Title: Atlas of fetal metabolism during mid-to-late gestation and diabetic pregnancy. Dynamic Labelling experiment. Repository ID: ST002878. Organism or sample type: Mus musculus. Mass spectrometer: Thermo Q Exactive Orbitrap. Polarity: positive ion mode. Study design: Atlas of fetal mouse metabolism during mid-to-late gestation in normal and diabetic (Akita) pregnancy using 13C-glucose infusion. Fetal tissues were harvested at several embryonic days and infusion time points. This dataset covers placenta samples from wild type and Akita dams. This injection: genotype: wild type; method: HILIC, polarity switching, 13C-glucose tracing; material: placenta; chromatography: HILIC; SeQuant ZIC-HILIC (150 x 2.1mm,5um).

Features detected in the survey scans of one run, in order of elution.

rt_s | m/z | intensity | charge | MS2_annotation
108 | 135.117 | 8.8e5 | - |
108 | 149.132 | 7.5e5 | - |
108 | 156.102 | 7.3e5 | - |
108 | 786.599 | 7.1e5 | 1 |
108 | 139.112 | 6.4e5 | - |
108 | 270.242 | 6.3e5 | - |
108 | 196.169 | 6.1e5 | - |
108 | 499.373 | 6.1e5 | - |
108 | 467.347 | 6.0e5 | - |
108 | 179.143 | 6.0e5 | - |
108 | 210.185 | 5.9e5 | - |
108 | 233.226 | 5.8e5 | - |
108 | 320.255 | 5.8e5 | - |
108 | 147.117 | 5.7e5 | - |
108 | 133.101 | 5.6e5 | - |
108 | 179.179 | 5.5e5 | - |
108 | 165.164 | 5.5e5 | - |
108 | 497.357 | 5.4e5 | 1 |
108 | 224.201 | 5.4e5 | - |
108 | 734.567 | 5.4e5 | 1 |
108 | 168.138 | 5.0e5 | - |
108 | 169.122 | 4.9e5 | - |
108 | 299.258 | 4.9e5 | - |
108 | 83.085 | 4.2e5 | - |
108 | 177.164 | 4.2e5 | - |
108 | 297.289 | 4.1e5 | - |
108 | 224.164 | 4.0e5 | - |
108 | 161.132 | 3.8e5 | - |
108 | 251.237 | 3.8e5 | - |
108 | 137.132 | 3.7e5 | - |
108 | 151.148 | 3.7e5 | - |
108 | 167.143 | 3.7e5 | - |
108 | 175.148 | 3.6e5 | - |
108 | 451.352 | 3.4e5 | - |
108 | 485.358 | 3.3e5 | - |
108 | 247.205 | 3.3e5 | - |
108 | 501.389 | 3.3e5 | - |
108 | 282.243 | 3.2e5 | - |
108 | 193.158 | 3.2e5 | - |
108 | 72.044 | 3.1e5 | - |
108 | 181.158 | 3.0e5 | - |
108 | 141.127 | 3.0e5 | - |
108 | 183.138 | 3.0e5 | - |
108 | 297.243 | 2.8e5 | - |
108 | 455.384 | 2.8e5 | - |
108 | 511.373 | 2.7e5 | - |
108 | 340.248 | 2.7e5 | - |
108 | 81.069 | 2.7e5 | - |
108 | 483.342 | 2.6e5 | - |
108 | 70.065 | 2.5e5 | - |
108 | 322.237 | 2.5e5 | - |
108 | 495.342 | 2.5e5 | - |
108 | 330.227 | 2.5e5 | - |
108 | 515.368 | 2.5e5 | - |
108 | 159.117 | 2.4e5 | - |
108 | 100.076 | 2.4e5 | - |
108 | 131.085 | 2.4e5 | - |
108 | 142.086 | 2.4e5 | - |
108 | 121.065 | 2.4e5 | - |
108 | 231.211 | 2.3e5 | - |
108 | 238.216 | 2.3e5 | - |
108 | 145.101 | 2.3e5 | - |
108 | 834.598 | 2.2e5 | - |
108 | 479.347 | 2.1e5 | - |
108 | 340.284 | 2.1e5 | - |
108 | 523.373 | 2.1e5 | - |
108 | 253.252 | 2.0e5 | - |
111 | 308.221 | 6.3e6 | 1 |
111 | 314.268 | 5.4e6 | 1 |
111 | 316.284 | 5.3e6 | 1 | C18H38NO3+
111 | 328.247 | 3.8e6 | 1 |
111 | 261.221 | 3.6e6 | 1 |
111 | 326.232 | 2.5e6 | 1 |
111 | 276.232 | 2.3e6 | 1 |
111 | 254.247 | 1.9e6 | - |
111 | 324.216 | 1.5e6 | 1 |
111 | 290.211 | 1.5e6 | 1 |
111 | 306.206 | 1.4e6 | 1 |
111 | 703.573 | 1.3e6 | 1 |
111 | 158.117 | 1.3e6 | - |
111 | 210.149 | 1.1e6 | 1 |
111 | 342.227 | 1.1e6 | 1 |
111 | 202.144 | 1.0e6 | - | C10H20NO3+
111 | 291.195 | 8.1e5 | - |
111 | 243.210 | 7.1e5 | - |
111 | 281.247 | 7.0e5 | - |
111 | 358.222 | 6.6e5 | - |
111 | 193.122 | 6.5e5 | - |
111 | 268.227 | 6.3e5 | - |
111 | 336.250 | 5.7e5 | - |
111 | 185.117 | 4.5e5 | - |
111 | 307.237 | 4.4e5 | - |
111 | 322.201 | 4.3e5 | - |
111 | 259.205 | 4.1e5 | - |
111 | 338.267 | 4.0e5 | - |
111 | 350.230 | 3.3e5 | - |
111 | 249.221 | 3.2e5 | - |
111 | 701.557 | 3.2e5 | 1 |
111 | 200.128 | 3.1e5 | - |
111 | 139.075 | 2.9e5 | - |
111 | 296.222 | 2.8e5 | - |
111 | 274.216 | 2.7e5 | - |
111 | 177.127 | 2.7e5 | - |
111 | 288.289 | 2.6e5 | - |
111 | 312.217 | 2.4e5 | - |
111 | 358.258 | 2.3e5 | - |
111 | 288.195 | 2.2e5 | - |
111 | 289.179 | 2.2e5 | - |
111 | 356.206 | 2.1e5 | - |
111 | 207.138 | 2.1e5 | - |
111 | 339.263 | 1.9e5 | - |
111 | 273.185 | 1.8e5 | - |
114 | 330.263 | 7.9e6 | 1 | C18H36NO4+
114 | 332.279 | 3.3e6 | 1 |
114 | 186.149 | 1.2e6 | 1 |
114 | 313.248 | 1.1e6 | - |
114 | 163.133 | 1.0e6 | - |
114 | 341.243 | 1.0e6 | 1 |
114 | 360.237 | 9.9e5 | 1 |
114 | 325.248 | 7.1e5 | - |
114 | 315.227 | 6.4e5 | - |
114 | 329.243 | 6.0e5 | - |
114 | 352.245 | 5.5e5 | - |
114 | 426.357 | 5.4e5 | - |
114 | 327.263 | 4.8e5 | - |
114 | 428.373 | 4.6e5 | - |
114 | 340.211 | 4.6e5 | - |
114 | 355.258 | 4.5e5 | - |
114 | 568.339 | 4.1e5 | - |
114 | 228.159 | 3.9e5 | - |
114 | 311.232 | 3.7e5 | - |
114 | 448.341 | 3.7e5 | - |
114 | 203.139 | 3.6e5 | - |
114 | 163.112 | 3.4e5 | - |
114 | 354.262 | 3.1e5 | - |
114 | 200.164 | 3.0e5 | - |
114 | 371.253 | 2.5e5 | - |
114 | 323.232 | 2.5e5 | - |
114 | 309.206 | 2.4e5 | - |
114 | 424.341 | 2.4e5 | - |
114 | 339.227 | 2.2e5 | - |
114 | 297.217 | 2.2e5 | - |
114 | 282.206 | 2.2e5 | - |
114 | 413.263 | 2.1e5 | - |
114 | 368.240 | 1.9e5 | - |
117 | 496.339 | 1.7e7 | 1 | LPC 16:0, C24H50NO7P [M+H]+
117 | 524.370 | 6.8e6 | 1 | LPC 18:0, C26H54NO7P [M+H]+
117 | 346.258 | 2.2e6 | 1 |
117 | 522.355 | 1.9e6 | - |
117 | 212.164 | 1.9e6 | 1 |
117 | 520.339 | 1.9e6 | - |
117 | 544.339 | 1.8e6 | 1 |
117 | 226.143 | 1.3e6 | - |
117 | 400.341 | 1.3e6 | - |
117 | 299.232 | 1.2e6 | - |
117 | 357.238 | 7.9e5 | 1 |
117 | 327.227 | 6.6e5 | 1 |
117 | 362.253 | 6.5e5 | - |
117 | 195.138 | 6.1e5 | - |
117 | 343.258 | 4.7e5 | - |
117 | 167.107 | 3.7e5 | - |
117 | 181.122 | 3.7e5 | - |
117 | 301.212 | 3.4e5 | - |
117 | 209.117 | 3.2e5 | - |
117 | 401.264 | 2.7e5 | - |
117 | 399.249 | 2.2e5 | - |
117 | 510.356 | 1.8e5 | - |
120 | 244.154 | 3.5e6 | - |
120 | 212.128 | 8.5e5 | - |
120 | 347.221 | 8.4e5 | - |
120 | 173.117 | 7.2e5 | - |
120 | 372.310 | 7.0e5 | - |
120 | 348.274 | 6.4e5 | - |
120 | 387.248 | 6.2e5 | - |
120 | 226.180 | 6.0e5 | - |
120 | 285.217 | 5.2e5 | - |
120 | 258.170 | 5.0e5 | - |
120 | 245.138 | 4.7e5 | - |
120 | 227.128 | 3.7e5 | - |
120 | 195.101 | 2.1e5 | - |
120 | 385.232 | 2.0e5 | - |
120 | 213.112 | 1.9e5 | - |
120 | 256.154 | 1.9e5 | - |
120 | 376.232 | 1.9e5 | - |
123 | 373.232 | 8.3e5 | - |
123 | 343.222 | 8.2e5 | - |
123 | 123.081 | 7.0e5 | - |
123 | 141.091 | 4.2e5 | - |
123 | 198.112 | 2.4e5 | - |
126 | 201.159 | 5.0e6 | - |
126 | 242.138 | 4.5e6 | - |
126 | 192.159 | 3.7e6 | - |
126 | 260.149 | 2.0e6 | - |
126 | 224.128 | 1.7e6 | 1 |
126 | 196.133 | 1.4e6 | - |
126 | 186.112 | 1.4e6 | - |
126 | 168.138 | 1.2e6 | - |
126 | 198.149 | 9.8e5 | - |
126 | 225.112 | 8.9e5 | - |
126 | 207.101 | 8.9e5 | - |
